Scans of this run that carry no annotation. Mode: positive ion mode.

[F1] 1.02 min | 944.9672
x:107.967 y:999
x:710.923 y:465
x:733.789 y:341
x:784.736 y:341

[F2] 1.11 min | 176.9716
x:97.991 y:172
x:101.946 y:152
x:113.960 y:162
x:120.927 y:132
x:122.949 y:550
x:134.073 y:189
x:134.943 y:175
x:138.962 y:169
x:139.959 y:236
x:140.958 y:999
x:142.027 y:54
x:150.950 y:142
x:156.976 y:192
x:158.969 y:570
x:159.982 y:169
x:168.965 y:128
x:174.970 y:297

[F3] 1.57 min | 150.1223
x:94.066 y:226
x:103.051 y:102
x:107.049 y:99
x:107.067 y:95
x:108.083 y:86
x:118.064 y:118
x:119.081 y:71
x:120.084 y:157
x:121.085 y:107
x:134.095 y:396
x:134.941 y:102
x:135.102 y:999
x:136.116 y:57

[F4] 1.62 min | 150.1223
x:104.047 y:94
x:106.070 y:92
x:116.930 y:36
x:117.067 y:109
x:120.080 y:167
x:134.096 y:432
x:135.104 y:999
x:136.108 y:102
x:148.118 y:94

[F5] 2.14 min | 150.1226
x:96.080 y:132
x:102.905 y:134
x:104.011 y:127
x:108.076 y:183
x:118.062 y:124
x:120.080 y:90
x:134.097 y:556
x:134.168 y:51
x:135.104 y:999
x:136.105 y:146
x:136.944 y:161
x:137.107 y:78
x:143.158 y:68

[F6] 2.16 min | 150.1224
x:91.050 y:109
x:103.051 y:124
x:106.064 y:69
x:117.065 y:90
x:118.064 y:107
x:120.083 y:227
x:122.017 y:45
x:134.097 y:440
x:134.941 y:83
x:135.103 y:999
x:136.086 y:36
x:136.107 y:124
x:146.148 y:38
x:148.115 y:81

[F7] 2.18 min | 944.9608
x:290.165 y:400
x:716.832 y:450
x:719.637 y:533
x:728.258 y:799
x:776.314 y:999
x:779.700 y:683
x:930.123 y:383

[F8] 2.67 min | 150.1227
x:91.056 y:75
x:92.056 y:108
x:106.066 y:93
x:117.055 y:50
x:120.081 y:290
x:122.092 y:104
x:133.093 y:134
x:134.095 y:561
x:135.105 y:999
x:136.000 y:46
x:136.105 y:467
x:148.111 y:88
x:150.125 y:174

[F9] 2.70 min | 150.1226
x:91.054 y:84
x:93.057 y:67
x:93.072 y:105
x:104.043 y:87
x:106.068 y:97
x:107.072 y:62
x:107.096 y:56
x:109.088 y:73
x:118.067 y:81
x:120.081 y:321
x:121.085 y:97
x:123.101 y:67
x:127.935 y:43
x:134.096 y:650
x:134.172 y:40
x:135.103 y:999
x:136.106 y:167
x:148.108 y:86

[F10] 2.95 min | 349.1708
x:98.070 y:973
x:140.998 y:527
x:177.931 y:999
x:178.883 y:729
x:180.080 y:702
x:198.908 y:540
x:206.922 y:756
x:210.964 y:554
x:214.928 y:648
x:225.043 y:702
x:234.963 y:837
x:242.896 y:581
x:250.911 y:891
x:250.936 y:486
x:252.951 y:837
x:265.904 y:797
x:281.275 y:810
x:337.023 y:702

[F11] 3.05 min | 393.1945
x:130.048 y:638
x:149.023 y:818
x:192.911 y:999
x:226.897 y:888
x:248.960 y:597
x:253.917 y:486
x:254.101 y:513
x:273.077 y:597
x:277.061 y:707
x:281.127 y:500
x:283.924 y:763
x:307.897 y:735
x:327.889 y:555
x:329.859 y:721
x:334.877 y:943
x:337.022 y:902
x:385.175 y:721
x:391.318 y:555

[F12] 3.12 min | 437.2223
x:107.967 y:849
x:212.087 y:712
x:215.257 y:739
x:215.915 y:862
x:247.051 y:767
x:257.849 y:876
x:265.041 y:671
x:273.894 y:739
x:276.899 y:904
x:304.179 y:753
x:311.034 y:972
x:317.206 y:671
x:331.927 y:780
x:333.942 y:999
x:345.156 y:712
x:350.866 y:835
x:357.239 y:767
x:359.885 y:835

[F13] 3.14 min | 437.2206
x:158.926 y:554
x:193.926 y:446
x:194.892 y:710
x:206.999 y:698
x:214.910 y:458
x:253.103 y:831
x:284.122 y:493
x:287.328 y:722
x:300.776 y:999
x:303.935 y:698
x:327.194 y:638
x:327.222 y:590
x:337.099 y:361
x:349.391 y:650
x:352.867 y:602
x:359.786 y:554
x:364.118 y:686
x:395.049 y:698

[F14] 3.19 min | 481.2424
x:198.939 y:647
x:214.930 y:779
x:224.920 y:470
x:226.020 y:999
x:229.022 y:837
x:265.115 y:500
x:266.072 y:720
x:291.129 y:853
x:292.152 y:867
x:304.943 y:485
x:309.932 y:749
x:311.950 y:250
x:340.891 y:573
x:357.190 y:706
x:357.924 y:735
x:476.464 y:485
x:477.698 y:397

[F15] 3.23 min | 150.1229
x:90.904 y:58
x:93.071 y:67
x:105.032 y:63
x:106.060 y:55
x:106.931 y:47
x:107.070 y:69
x:116.930 y:48
x:118.067 y:61
x:120.080 y:288
x:120.108 y:65
x:122.097 y:51
x:134.097 y:297
x:135.104 y:999
x:135.149 y:24
x:135.875 y:31
x:136.104 y:226
x:137.102 y:58
x:148.108 y:53

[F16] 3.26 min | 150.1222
x:92.948 y:64
x:93.069 y:62
x:94.065 y:57
x:106.063 y:67
x:107.086 y:56
x:107.950 y:60
x:108.077 y:63
x:109.074 y:70
x:120.081 y:161
x:121.083 y:56
x:129.022 y:64
x:134.097 y:432
x:135.078 y:54
x:135.104 y:999
x:136.107 y:174
x:136.134 y:77
x:137.104 y:56
x:148.114 y:74

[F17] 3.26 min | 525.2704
x:226.939 y:593
x:240.097 y:695
x:242.924 y:811
x:279.076 y:724
x:281.134 y:391
x:297.139 y:767
x:318.917 y:593
x:335.843 y:869
x:343.867 y:478
x:388.914 y:898
x:403.371 y:854
x:407.101 y:681
x:407.852 y:695
x:432.895 y:999
x:433.951 y:782
x:445.818 y:478
x:481.097 y:753
x:507.914 y:478

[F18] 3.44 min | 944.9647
x:158.959 y:799
x:604.969 y:516
x:609.923 y:816
x:626.773 y:449
x:637.857 y:882
x:647.089 y:749
x:649.901 y:433
x:690.830 y:433
x:706.754 y:649
x:750.782 y:449
x:759.082 y:599
x:761.777 y:666
x:771.806 y:649
x:809.679 y:999
x:815.841 y:599
x:818.759 y:582
x:825.710 y:649
x:827.753 y:550

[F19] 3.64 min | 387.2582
x:123.079 y:132
x:178.118 y:292
x:179.119 y:130
x:188.923 y:151
x:205.131 y:999
x:205.898 y:77
x:206.133 y:132
x:210.981 y:101
x:217.101 y:72
x:218.923 y:74
x:219.963 y:81
x:236.879 y:110
x:244.870 y:97
x:256.968 y:95
x:266.888 y:91
x:282.973 y:77
x:297.884 y:108
x:301.885 y:120

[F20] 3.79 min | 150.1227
x:60.949 y:58
x:93.069 y:54
x:94.064 y:39
x:105.073 y:41
x:107.073 y:44
x:118.064 y:39
x:119.074 y:44
x:120.083 y:113
x:121.083 y:51
x:124.077 y:49
x:134.096 y:469
x:135.104 y:999
x:136.107 y:150
x:137.109 y:58
x:138.087 y:47

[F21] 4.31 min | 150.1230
x:95.077 y:46
x:103.053 y:31
x:105.061 y:26
x:107.078 y:77
x:108.083 y:38
x:115.048 y:29
x:116.062 y:38
x:120.083 y:99
x:121.082 y:36
x:122.095 y:51
x:133.089 y:33
x:134.097 y:351
x:134.122 y:34
x:134.944 y:55
x:135.103 y:999
x:136.106 y:159
x:138.090 y:42
x:148.118 y:37

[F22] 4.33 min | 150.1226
x:101.955 y:45
x:104.005 y:44
x:105.057 y:52
x:107.072 y:49
x:115.058 y:66
x:116.056 y:44
x:116.934 y:43
x:120.079 y:267
x:120.958 y:48
x:132.963 y:78
x:133.071 y:44
x:133.091 y:53
x:134.097 y:638
x:135.104 y:999
x:136.108 y:124
x:137.119 y:51
x:139.055 y:40
x:150.126 y:168

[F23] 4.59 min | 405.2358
x:173.861 y:75
x:192.941 y:70
x:197.919 y:69
x:211.094 y:70
x:214.119 y:999
x:215.123 y:64
x:219.014 y:51
x:229.206 y:60
x:232.122 y:129
x:240.894 y:58
x:250.933 y:54
x:268.239 y:90
x:281.118 y:75
x:297.881 y:103
x:300.014 y:84
x:300.963 y:75
x:304.856 y:86
x:343.200 y:86

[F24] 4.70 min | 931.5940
x:293.109 y:56
x:293.228 y:50
x:412.285 y:631
x:413.286 y:180
x:430.296 y:847
x:431.296 y:281
x:431.518 y:54
x:432.297 y:76
x:433.310 y:48
x:448.306 y:697
x:448.364 y:52
x:449.305 y:310
x:466.316 y:999
x:466.378 y:50
x:467.320 y:581
x:468.317 y:115
x:488.292 y:47
x:682.239 y:62

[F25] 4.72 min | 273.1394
x:107.085 y:380
x:109.109 y:203
x:154.982 y:203
x:157.105 y:206
x:164.071 y:212
x:186.924 y:278
x:189.075 y:218
x:190.083 y:218
x:203.104 y:200
x:222.137 y:407
x:223.160 y:386
x:232.926 y:209
x:235.126 y:320
x:244.133 y:619
x:247.155 y:236
x:253.137 y:407
x:262.146 y:281
x:271.187 y:999

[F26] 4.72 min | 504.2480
x:103.029 y:605
x:107.967 y:580
x:123.040 y:641
x:143.004 y:567
x:314.978 y:543
x:316.035 y:654
x:347.861 y:654
x:382.809 y:580
x:388.927 y:654
x:390.337 y:605
x:434.305 y:703
x:442.241 y:728
x:442.656 y:851
x:460.899 y:740
x:465.190 y:654
x:480.090 y:654
x:502.391 y:617
x:502.473 y:999

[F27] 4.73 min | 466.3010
x:147.121 y:181
x:158.081 y:417
x:159.113 y:231
x:173.133 y:170
x:199.147 y:448
x:209.133 y:245
x:213.163 y:345
x:215.141 y:141
x:225.163 y:172
x:227.141 y:329
x:228.144 y:176
x:263.170 y:144
x:319.241 y:494
x:320.249 y:160
x:337.251 y:999
x:338.257 y:383
x:412.286 y:542
x:413.285 y:357

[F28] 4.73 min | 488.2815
x:171.096 y:302
x:203.152 y:345
x:228.929 y:415
x:237.137 y:373
x:295.157 y:281
x:302.882 y:309
x:316.884 y:331
x:317.951 y:345
x:327.086 y:309
x:330.931 y:338
x:375.357 y:331
x:396.281 y:422
x:413.265 y:331
x:414.266 y:556
x:470.305 y:999
x:471.314 y:281
x:485.319 y:274
x:486.267 y:296

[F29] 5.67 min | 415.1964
x:91.066 y:155
x:104.059 y:186
x:107.086 y:167
x:111.043 y:170
x:119.086 y:999
x:120.090 y:393
x:133.062 y:179
x:135.083 y:189
x:168.131 y:155
x:189.014 y:176
x:208.951 y:173
x:210.103 y:192
x:230.074 y:148
x:252.888 y:179
x:256.968 y:139
x:278.906 y:161
x:298.014 y:241
x:301.111 y:179

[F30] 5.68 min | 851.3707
x:129.985 y:99
x:398.879 y:120
x:408.846 y:104
x:414.884 y:111
x:436.451 y:90
x:437.194 y:999
x:439.192 y:151
x:439.233 y:95
x:442.944 y:99
x:464.885 y:93
x:556.832 y:95
x:566.790 y:93
x:655.847 y:113
x:714.740 y:90
x:772.681 y:79
x:787.059 y:102
x:789.858 y:90
x:794.704 y:90

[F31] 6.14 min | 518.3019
x:104.104 y:187
x:107.970 y:193
x:146.983 y:999
x:147.992 y:222
x:158.965 y:155
x:169.196 y:139
x:176.044 y:150
x:184.079 y:137
x:209.075 y:142
x:213.045 y:137
x:240.095 y:158
x:313.275 y:236
x:314.279 y:273
x:403.233 y:139
x:429.314 y:150
x:448.791 y:150
x:459.247 y:270
x:460.231 y:351

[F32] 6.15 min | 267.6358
x:98.985 y:999
x:110.091 y:86
x:116.993 y:107
x:125.001 y:116
x:130.906 y:172
x:133.062 y:93
x:143.996 y:98
x:149.984 y:93
x:155.047 y:121
x:181.035 y:114
x:184.084 y:161
x:185.128 y:142
x:203.059 y:88
x:221.188 y:147
x:240.098 y:130
x:249.923 y:137
x:255.125 y:91
x:264.954 y:133

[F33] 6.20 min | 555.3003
x:120.965 y:21
x:177.028 y:69
x:195.037 y:26
x:233.091 y:234
x:251.099 y:24
x:289.154 y:999
x:290.158 y:130
x:307.162 y:97

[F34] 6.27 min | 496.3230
x:104.076 y:45
x:104.107 y:346
x:107.971 y:73
x:112.957 y:40
x:125.001 y:54
x:166.057 y:44
x:184.073 y:999
x:185.074 y:91
x:203.112 y:34
x:258.117 y:51
x:294.887 y:36
x:313.279 y:153
x:383.128 y:35
x:396.852 y:35
x:442.179 y:36
x:478.325 y:74
x:479.334 y:41
x:494.252 y:34

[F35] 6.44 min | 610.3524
x:104.104 y:117
x:158.959 y:87
x:184.074 y:999
x:185.074 y:188
x:200.942 y:85
x:235.131 y:83
x:263.921 y:77
x:281.104 y:85
x:308.023 y:77
x:328.177 y:97
x:330.938 y:97
x:336.931 y:80
x:399.241 y:88
x:404.884 y:78
x:473.086 y:112
x:478.308 y:95
x:505.266 y:83
x:610.361 y:316

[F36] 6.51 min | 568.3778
x:107.967 y:107
x:184.072 y:999
x:185.074 y:92
x:221.149 y:84
x:225.111 y:125
x:230.908 y:121
x:274.900 y:131
x:279.193 y:100
x:298.888 y:96
x:300.908 y:90
x:332.145 y:88
x:337.238 y:119
x:349.128 y:123
x:360.883 y:90
x:398.331 y:105
x:546.116 y:92
x:565.407 y:86
x:566.349 y:94

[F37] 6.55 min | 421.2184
x:99.088 y:110
x:146.981 y:999
x:147.986 y:123
x:163.958 y:90
x:164.991 y:91
x:203.042 y:216
x:204.044 y:91
x:221.055 y:792
x:222.156 y:91
x:223.074 y:126
x:242.196 y:81
x:248.069 y:90
x:277.111 y:88
x:286.287 y:105
x:321.144 y:734
x:322.141 y:96
x:357.142 y:93
x:419.209 y:81

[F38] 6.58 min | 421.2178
x:146.981 y:999
x:202.857 y:86
x:203.042 y:230
x:203.104 y:89
x:204.046 y:96
x:221.053 y:432
x:222.058 y:77
x:277.114 y:83
x:277.910 y:82
x:291.227 y:89
x:321.141 y:686
x:322.147 y:128
x:323.142 y:85
x:347.241 y:103
x:365.144 y:79
x:381.031 y:94
x:404.307 y:80
x:419.220 y:79

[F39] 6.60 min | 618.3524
x:158.959 y:105
x:220.933 y:107
x:250.958 y:91
x:285.069 y:98
x:293.139 y:98
x:306.014 y:96
x:307.175 y:98
x:320.244 y:94
x:349.224 y:98
x:355.230 y:91
x:433.289 y:92
x:434.192 y:100
x:435.307 y:348
x:475.062 y:91
x:559.302 y:999
x:560.301 y:298
x:560.388 y:120
x:561.327 y:174

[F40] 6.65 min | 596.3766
x:107.963 y:158
x:141.057 y:210
x:142.120 y:133
x:168.942 y:170
x:184.073 y:999
x:185.079 y:180
x:194.115 y:135
x:267.190 y:155
x:270.116 y:113
x:283.944 y:125
x:311.185 y:143
x:344.868 y:118
x:365.269 y:133
x:392.872 y:123
x:433.143 y:130
x:437.341 y:150
x:438.840 y:115
x:513.066 y:115

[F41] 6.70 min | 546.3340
x:107.963 y:184
x:144.060 y:166
x:146.982 y:999
x:204.103 y:166
x:226.080 y:160
x:237.119 y:160
x:265.100 y:205
x:270.928 y:173
x:283.167 y:232
x:284.881 y:191
x:291.136 y:191
x:334.205 y:180
x:341.302 y:149
x:363.299 y:191
x:417.158 y:163
x:460.318 y:153
x:487.276 y:385
x:489.289 y:205

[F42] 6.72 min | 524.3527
x:123.124 y:94
x:125.004 y:193
x:162.058 y:85
x:166.067 y:94
x:184.073 y:999
x:185.081 y:110
x:186.078 y:83
x:223.103 y:104
x:249.177 y:83
x:263.123 y:85
x:281.104 y:94
x:287.129 y:140
x:341.300 y:96
x:368.965 y:128
x:391.226 y:108
x:454.958 y:110
x:507.389 y:81
x:509.292 y:100

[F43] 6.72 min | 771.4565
x:107.967 y:427
x:184.074 y:999
x:185.078 y:510
x:202.985 y:416
x:226.950 y:770
x:227.110 y:468
x:269.139 y:458
x:334.059 y:541
x:341.204 y:406
x:366.275 y:531
x:370.224 y:437
x:370.963 y:531
x:463.881 y:489
x:483.887 y:500
x:553.840 y:895
x:595.292 y:427
x:596.862 y:510
x:657.836 y:416

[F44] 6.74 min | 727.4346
x:128.149 y:605
x:135.008 y:999
x:183.062 y:828
x:184.067 y:749
x:320.006 y:539
x:333.954 y:565
x:334.907 y:881
x:388.872 y:552
x:391.218 y:828
x:443.246 y:644
x:454.894 y:631
x:460.318 y:539
x:469.298 y:762
x:516.829 y:526
x:601.773 y:657
x:654.752 y:526
x:674.070 y:855
x:708.418 y:526

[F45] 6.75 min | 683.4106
x:120.080 y:368
x:158.959 y:999
x:184.076 y:442
x:213.114 y:360
x:270.981 y:418
x:341.318 y:401
x:352.285 y:540
x:358.871 y:475
x:369.149 y:352
x:371.163 y:368
x:420.910 y:426
x:460.865 y:434
x:472.252 y:450
x:488.015 y:352
x:497.318 y:467
x:662.398 y:377
x:664.217 y:377
x:681.450 y:360

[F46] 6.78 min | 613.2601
x:104.106 y:121
x:131.093 y:152
x:133.087 y:128
x:223.059 y:95
x:256.895 y:113
x:287.157 y:113
x:289.102 y:117
x:301.144 y:828
x:302.145 y:130
x:335.125 y:999
x:336.130 y:358
x:337.135 y:206
x:337.173 y:93
x:364.868 y:128
x:391.939 y:119
x:392.897 y:128
x:399.143 y:111
x:514.778 y:130

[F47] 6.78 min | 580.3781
x:90.977 y:121
x:125.000 y:119
x:177.092 y:96
x:184.073 y:999
x:185.077 y:127
x:205.049 y:92
x:209.075 y:83
x:245.079 y:183
x:272.924 y:87
x:301.140 y:939
x:302.142 y:140
x:362.916 y:129
x:371.163 y:108
x:396.214 y:123
x:408.939 y:94
x:414.893 y:112
x:439.288 y:108
x:578.396 y:127

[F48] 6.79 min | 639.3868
x:141.088 y:549
x:200.954 y:505
x:252.015 y:626
x:301.144 y:582
x:319.177 y:527
x:334.165 y:659
x:350.889 y:999
x:362.184 y:472
x:367.865 y:560
x:371.170 y:527
x:373.224 y:505
x:381.179 y:483
x:390.872 y:604
x:542.819 y:614
x:589.790 y:505
x:608.377 y:582
x:636.297 y:538
x:636.362 y:494

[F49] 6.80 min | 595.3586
x:169.053 y:550
x:194.068 y:999
x:207.137 y:782
x:255.070 y:608
x:285.056 y:753
x:285.086 y:651
x:286.937 y:695
x:301.144 y:854
x:306.959 y:840
x:309.138 y:984
x:317.118 y:594
x:327.173 y:695
x:389.940 y:709
x:474.313 y:666
x:493.243 y:869
x:530.377 y:767
x:547.359 y:840
x:556.335 y:883

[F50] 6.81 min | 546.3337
x:104.107 y:413
x:123.075 y:101
x:146.982 y:143
x:176.990 y:131
x:184.070 y:89
x:215.050 y:95
x:269.204 y:95
x:270.317 y:135
x:287.169 y:86
x:301.137 y:87
x:319.191 y:83
x:340.987 y:93
x:341.305 y:180
x:368.873 y:99
x:423.903 y:110
x:432.849 y:86
x:487.280 y:999
x:488.280 y:385

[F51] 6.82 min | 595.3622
x:129.989 y:509
x:155.109 y:653
x:170.090 y:672
x:183.115 y:528
x:184.073 y:999
x:207.103 y:490
x:301.135 y:538
x:302.145 y:500
x:317.115 y:826
x:318.125 y:509
x:334.280 y:586
x:365.171 y:538
x:374.247 y:586
x:391.863 y:576
x:443.246 y:519
x:451.293 y:548
x:455.276 y:500
x:480.814 y:519

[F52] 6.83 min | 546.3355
x:104.107 y:781
x:147.083 y:231
x:165.163 y:158
x:227.122 y:181
x:302.141 y:178
x:305.089 y:191
x:321.203 y:175
x:341.307 y:254
x:342.293 y:181
x:349.209 y:211
x:429.077 y:171
x:443.253 y:185
x:459.353 y:181
x:475.235 y:165
x:475.739 y:201
x:487.275 y:999
x:488.283 y:350
x:488.340 y:162

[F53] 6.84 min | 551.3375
x:116.068 y:560
x:128.957 y:999
x:140.141 y:458
x:194.934 y:579
x:215.088 y:495
x:217.107 y:476
x:218.908 y:551
x:234.929 y:598
x:238.054 y:617
x:255.118 y:635
x:262.933 y:439
x:270.311 y:504
x:271.124 y:439
x:286.310 y:467
x:301.137 y:458
x:352.116 y:570
x:377.894 y:533
x:549.408 y:486

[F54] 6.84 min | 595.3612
x:158.967 y:478
x:180.109 y:532
x:184.070 y:999
x:198.089 y:489
x:207.102 y:587
x:267.122 y:456
x:277.141 y:511
x:294.872 y:608
x:317.142 y:587
x:324.890 y:511
x:337.132 y:608
x:339.203 y:565
x:350.967 y:478
x:362.862 y:478
x:368.831 y:652
x:414.243 y:532
x:517.779 y:478
x:581.395 y:576

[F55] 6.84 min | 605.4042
x:104.108 y:423
x:140.957 y:372
x:184.069 y:999
x:194.937 y:314
x:196.103 y:525
x:220.927 y:379
x:236.166 y:321
x:266.910 y:430
x:330.913 y:299
x:332.877 y:306
x:342.315 y:394
x:358.222 y:314
x:380.118 y:459
x:408.009 y:321
x:413.070 y:437
x:413.184 y:445
x:518.314 y:335
x:597.338 y:335

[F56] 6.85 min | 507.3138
x:129.992 y:540
x:156.136 y:850
x:158.959 y:675
x:168.076 y:675
x:203.095 y:662
x:217.154 y:621
x:234.923 y:810
x:249.183 y:756
x:336.869 y:594
x:388.079 y:824
x:391.243 y:567
x:429.123 y:756
x:440.263 y:607
x:448.283 y:783
x:470.333 y:850
x:500.264 y:864
x:505.316 y:607
x:505.387 y:999

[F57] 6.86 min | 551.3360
x:107.965 y:982
x:123.044 y:999
x:140.962 y:948
x:158.958 y:914
x:184.067 y:728
x:209.077 y:898
x:250.164 y:999
x:260.945 y:813
x:262.926 y:847
x:284.149 y:847
x:290.077 y:982
x:290.250 y:779
x:328.892 y:779
x:339.115 y:880
x:394.899 y:813
x:419.171 y:762
x:450.469 y:830
x:546.213 y:813

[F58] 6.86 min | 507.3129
x:164.119 y:871
x:173.085 y:885
x:210.068 y:628
x:220.930 y:728
x:249.108 y:999
x:261.167 y:885
x:265.106 y:814
x:288.922 y:656
x:305.892 y:628
x:342.971 y:942
x:371.143 y:671
x:389.181 y:713
x:420.321 y:770
x:424.112 y:642
x:449.249 y:770
x:467.321 y:628
x:489.387 y:700
x:505.334 y:671

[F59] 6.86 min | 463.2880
x:142.063 y:823
x:174.087 y:891
x:181.005 y:648
x:206.061 y:648
x:207.062 y:621
x:242.958 y:634
x:249.180 y:648
x:341.208 y:783
x:347.872 y:999
x:349.101 y:837
x:365.262 y:810
x:387.338 y:607
x:402.273 y:837
x:403.270 y:607
x:405.296 y:756
x:406.222 y:945
x:418.332 y:702
x:461.328 y:729

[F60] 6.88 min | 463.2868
x:107.965 y:628
x:127.039 y:771
x:133.905 y:728
x:169.017 y:585
x:228.026 y:699
x:249.073 y:970
x:249.161 y:714
x:265.141 y:670
x:274.929 y:899
x:337.158 y:742
x:376.186 y:542
x:377.188 y:556
x:377.237 y:999
x:378.204 y:742
x:435.101 y:970
x:451.052 y:899
x:460.313 y:556
x:461.296 y:571

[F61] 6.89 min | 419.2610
x:107.969 y:999
x:139.010 y:671
x:171.059 y:999
x:171.083 y:890
x:195.065 y:655
x:214.925 y:718
x:217.233 y:640
x:282.943 y:640
x:285.267 y:890
x:291.091 y:702
x:293.132 y:640
x:333.163 y:811
x:347.189 y:718
x:359.183 y:655
x:369.206 y:796
x:370.246 y:983
x:399.249 y:655
x:417.287 y:749

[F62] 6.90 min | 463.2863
x:107.963 y:999
x:120.967 y:730
x:158.969 y:777
x:164.083 y:825
x:186.090 y:920
x:188.940 y:618
x:211.146 y:682
x:215.082 y:666
x:219.215 y:730
x:221.084 y:666
x:231.059 y:698
x:289.139 y:587
x:292.887 y:555
x:317.185 y:761
x:378.196 y:571
x:401.148 y:746
x:459.042 y:698
x:461.296 y:698

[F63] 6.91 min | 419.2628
x:101.059 y:579
x:111.036 y:579
x:127.036 y:579
x:144.931 y:545
x:199.093 y:454
x:224.939 y:658
x:240.165 y:500
x:262.936 y:704
x:275.111 y:568
x:277.174 y:465
x:285.113 y:738
x:293.139 y:636
x:322.842 y:557
x:331.152 y:488
x:333.772 y:715
x:361.351 y:568
x:417.251 y:999
x:417.332 y:840

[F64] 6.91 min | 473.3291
x:200.950 y:697
x:206.050 y:999
x:214.097 y:545
x:223.065 y:727
x:224.911 y:817
x:291.173 y:439
x:305.152 y:606
x:338.885 y:681
x:351.127 y:545
x:354.061 y:757
x:359.210 y:863
x:360.172 y:636
x:395.176 y:606
x:417.259 y:409
x:433.198 y:666
x:441.195 y:636
x:457.325 y:545
x:465.044 y:666

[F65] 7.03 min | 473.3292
x:132.993 y:647
x:147.119 y:858
x:149.984 y:900
x:171.049 y:802
x:184.908 y:703
x:189.009 y:858
x:198.973 y:717
x:223.148 y:872
x:233.103 y:661
x:234.122 y:788
x:248.088 y:802
x:257.150 y:703
x:271.167 y:675
x:330.895 y:844
x:390.159 y:999
x:407.198 y:703
x:415.209 y:816
x:471.331 y:661

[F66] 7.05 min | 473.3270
x:104.104 y:765
x:145.065 y:718
x:156.107 y:843
x:178.117 y:671
x:198.964 y:718
x:203.069 y:999
x:216.120 y:999
x:261.135 y:811
x:274.919 y:781
x:277.085 y:827
x:293.940 y:811
x:320.882 y:702
x:362.070 y:733
x:367.674 y:827
x:415.265 y:593
x:417.259 y:765
x:429.288 y:859
x:457.346 y:655

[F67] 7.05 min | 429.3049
x:128.982 y:406
x:135.052 y:494
x:158.963 y:999
x:166.093 y:604
x:183.072 y:428
x:184.075 y:604
x:185.124 y:428
x:197.074 y:593
x:229.043 y:406
x:240.082 y:626
x:264.931 y:505
x:273.114 y:417
x:310.879 y:681
x:311.291 y:406
x:312.300 y:670
x:372.259 y:505
x:424.198 y:461
x:427.270 y:637

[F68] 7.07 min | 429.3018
x:90.976 y:882
x:155.081 y:837
x:158.962 y:808
x:164.066 y:793
x:171.114 y:676
x:222.124 y:793
x:226.955 y:735
x:231.059 y:866
x:268.161 y:632
x:270.905 y:999
x:295.889 y:573
x:311.294 y:779
x:322.345 y:690
x:332.130 y:470
x:362.215 y:837
x:367.212 y:632
x:369.213 y:632
x:427.669 y:426

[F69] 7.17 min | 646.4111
x:184.073 y:999
x:185.073 y:195
x:207.059 y:171
x:262.971 y:175
x:304.910 y:185
x:306.930 y:152
x:323.257 y:165
x:323.901 y:185
x:336.077 y:158
x:379.149 y:158
x:394.863 y:158
x:463.341 y:237
x:463.851 y:175
x:559.357 y:191
x:587.333 y:851
x:588.339 y:277
x:589.315 y:165
x:646.405 y:353

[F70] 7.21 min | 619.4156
x:158.962 y:657
x:175.948 y:657
x:184.071 y:999
x:197.032 y:771
x:221.181 y:742
x:262.931 y:828
x:309.191 y:657
x:311.122 y:699
x:326.870 y:628
x:332.947 y:757
x:333.204 y:757
x:343.922 y:828
x:350.184 y:928
x:407.250 y:757
x:415.083 y:728
x:449.334 y:757
x:539.439 y:685
x:559.418 y:628

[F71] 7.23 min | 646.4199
x:165.094 y:104
x:168.079 y:70
x:184.073 y:999
x:185.078 y:70
x:194.920 y:72
x:200.948 y:87
x:207.994 y:73
x:223.077 y:77
x:226.948 y:90
x:236.916 y:79
x:263.139 y:83
x:288.919 y:108
x:310.136 y:80
x:349.176 y:72
x:369.891 y:91
x:464.362 y:76
x:490.881 y:103
x:556.875 y:75

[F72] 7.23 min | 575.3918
x:135.050 y:534
x:220.933 y:999
x:230.932 y:453
x:249.177 y:500
x:273.058 y:418
x:288.912 y:453
x:304.915 y:743
x:320.943 y:685
x:326.899 y:453
x:355.061 y:511
x:364.255 y:534
x:364.932 y:488
x:380.845 y:697
x:457.274 y:488
x:463.123 y:569
x:485.363 y:511
x:557.260 y:465
x:567.861 y:592

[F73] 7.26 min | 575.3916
x:137.034 y:637
x:193.044 y:587
x:195.095 y:649
x:220.049 y:587
x:245.184 y:674
x:258.178 y:999
x:272.880 y:662
x:288.926 y:550
x:304.912 y:500
x:315.005 y:474
x:319.116 y:462
x:341.932 y:449
x:361.253 y:587
x:393.208 y:512
x:431.219 y:462
x:471.905 y:487
x:506.237 y:524
x:573.375 y:500

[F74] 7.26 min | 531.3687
x:133.080 y:655
x:158.972 y:688
x:175.956 y:555
x:180.111 y:611
x:193.085 y:733
x:209.126 y:555
x:242.171 y:666
x:262.920 y:844
x:297.139 y:555
x:297.860 y:644
x:301.139 y:999
x:329.177 y:633
x:342.912 y:533
x:345.163 y:533
x:413.260 y:566
x:435.275 y:544
x:471.326 y:544
x:511.193 y:566

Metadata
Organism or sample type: Acropora yongei
Instrument: maXis
Preparation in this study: Coral tissue extracted in 70% methanol, amitriptyline standard added, methanol blanks on 96-well plates; UPLC C18 with maXis Q-TOF, positive ESI, data-dependent MS/MS.
Material: coral tissue extract
Method: C18 UPLC, positive ESI, maXis Q-TOF
Extract: 70% methanol
Dataset: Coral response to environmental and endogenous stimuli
